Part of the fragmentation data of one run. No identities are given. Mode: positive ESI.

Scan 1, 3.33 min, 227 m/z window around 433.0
>50%: 59.0607 | 15-50%: 228.1600 215.0975 210.1493 100.1157 98.9878 91.0596 55.0546 | 4-15%: 395.2159 337.2126 281.1083 211.0584 149.0237 115.0545 111.0442 96.0489 95.0536 83.0932 83.0568 79.0592 71.0857 69.0337 67.0545 65.0389 62.9294 57.0703 55.0183 53.0390

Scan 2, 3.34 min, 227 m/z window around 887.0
>50%: 164.9209 152.0569 136.0620 112.0507 | 15-50%: 299.0624 237.0798 180.8949 167.0556 142.9389 126.0553 112.8960 97.0320 91.0628 89.1134 85.0354 80.9554 73.0470 72.0810 | 4-15%: 325.1123 285.0101 258.9653 242.9915 225.0430 196.8690 145.0502 138.0552 105.1034 88.9844

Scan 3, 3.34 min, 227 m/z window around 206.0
>50%: 111.0442 55.0182 | 15-50%: 116.9860 115.0391 113.0347 100.1156 99.0475 98.9789 96.0488 95.0536 95.0284 85.0352 84.0512 83.0567 82.0726 81.0522 71.0493 70.0653 69.0337 68.0496 65.0388 59.0607 58.0654 56.9651 56.0498 55.0546 53.0390 53.0026

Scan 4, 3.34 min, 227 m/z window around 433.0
>50%: 59.0607 | 15-50%: 395.2158 228.1598 215.0975 210.1492 100.1157 98.9877 95.0536 91.0596 55.0546 | 4-15%: 337.2125 281.1081 211.0583 149.0237 115.0544 111.0443 96.0489 83.0932 83.0568 81.0774 79.0591 71.0857 67.0544 65.0388 62.9294 57.0703 55.0182 53.0390

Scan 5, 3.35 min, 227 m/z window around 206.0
>50%: 113.0347 111.0442 55.0182 | 15-50%: 116.9861 100.1156 99.0475 98.9789 97.0319 96.0489 95.0648 95.0536 95.0284 85.0353 83.0568 82.0727 81.0522 79.0592 71.0493 70.0653 69.0337 68.0497 67.0545 65.0388 59.0607 58.0655 56.9651 55.0546 53.0390

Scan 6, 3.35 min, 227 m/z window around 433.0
>50%: 59.0607 | 15-50%: 215.0975 210.1492 100.1157 98.9877 95.0536 91.0595 55.0546 | 4-15%: 395.2158 337.2125 281.1080 228.1599 211.0584 149.0236 115.0544 111.0443 105.0713 96.0489 83.0932 83.0568 79.0592 71.0857 67.0545 65.0389 62.9293 57.0703 55.0183 53.0390

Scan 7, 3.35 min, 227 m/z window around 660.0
>50%: 237.0797 164.9209 152.0569 136.0621 112.0508 100.1157 91.0626 59.0608 | 15-50%: 371.1024 355.0706 299.0622 225.0435 211.0584 204.0873 182.1546 180.8949 167.0558 142.9392 126.0551 97.0320 96.0490 89.1136 85.0354 84.0877 80.9554 73.0469 72.0810 62.9821

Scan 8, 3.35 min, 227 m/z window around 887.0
>50%: 152.0569 136.0619 112.0507 | 15-50%: 299.0625 239.0952 237.0796 180.8947 167.0556 164.9207 145.0499 142.9389 126.0552 112.8960 97.0319 91.0626 89.1135 85.0353 73.0470 72.0811 | 4-15%: 833.2363 325.1135 300.4423 285.0097 258.9655 242.9913 227.0323 196.8683 147.1134

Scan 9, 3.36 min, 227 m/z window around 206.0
>50%: 111.0442 55.0182 | 15-50%: 116.9861 115.0393 113.0347 110.0602 100.1156 99.0476 98.9789 96.0489 95.0649 95.0536 95.0285 85.0353 84.0512 83.0568 82.0727 81.0522 80.0544 71.0493 69.0337 68.0497 67.0545 65.0388 59.0607 55.0546 53.0390 53.0026

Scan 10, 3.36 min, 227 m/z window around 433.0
>50%: 59.0607 | 15-50%: 228.1598 215.0974 210.1492 100.1156 98.9877 95.0536 91.0595 55.0546 | 4-15%: 395.2157 337.2126 281.1082 211.0583 149.0237 115.0544 111.0443 105.0713 96.0489 83.0932 83.0568 79.0592 71.0857 67.0545 65.0388 62.9294 57.0703 55.0182 53.0390

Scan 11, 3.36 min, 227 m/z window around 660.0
>50%: 237.0794 164.9209 152.0569 136.0620 112.0507 100.1156 91.0627 59.0607 | 15-50%: 371.1017 355.0706 299.0623 225.0435 223.0640 211.0584 204.0872 182.1545 180.8949 167.0556 142.9388 138.0555 126.0553 97.0319 84.0877 84.0513 80.9554 73.0469 72.0810 62.9820

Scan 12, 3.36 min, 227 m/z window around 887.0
>50%: 152.0569 136.0620 112.0508 | 15-50%: 299.0617 237.0798 180.8949 167.0559 164.9209 142.9388 126.0552 112.8959 97.0319 91.0627 89.1136 85.0354 73.0469 72.0810 | 4-15%: 875.1713 300.4677 258.9649 242.9908 239.0952 196.8687 174.8869 147.1128 145.0500 105.1036 88.9844

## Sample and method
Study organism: Air samples (PM2.5)
Acquired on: Q Exactive HF-X
Preparation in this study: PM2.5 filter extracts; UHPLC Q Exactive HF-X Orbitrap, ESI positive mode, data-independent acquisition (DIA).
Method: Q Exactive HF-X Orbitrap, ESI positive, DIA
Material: PM2.5 air sample
Setting: ambient air, Maldives
Dataset: MCOH LC-Orbitrap HRMS ESI+ POC Dataset
Keywords: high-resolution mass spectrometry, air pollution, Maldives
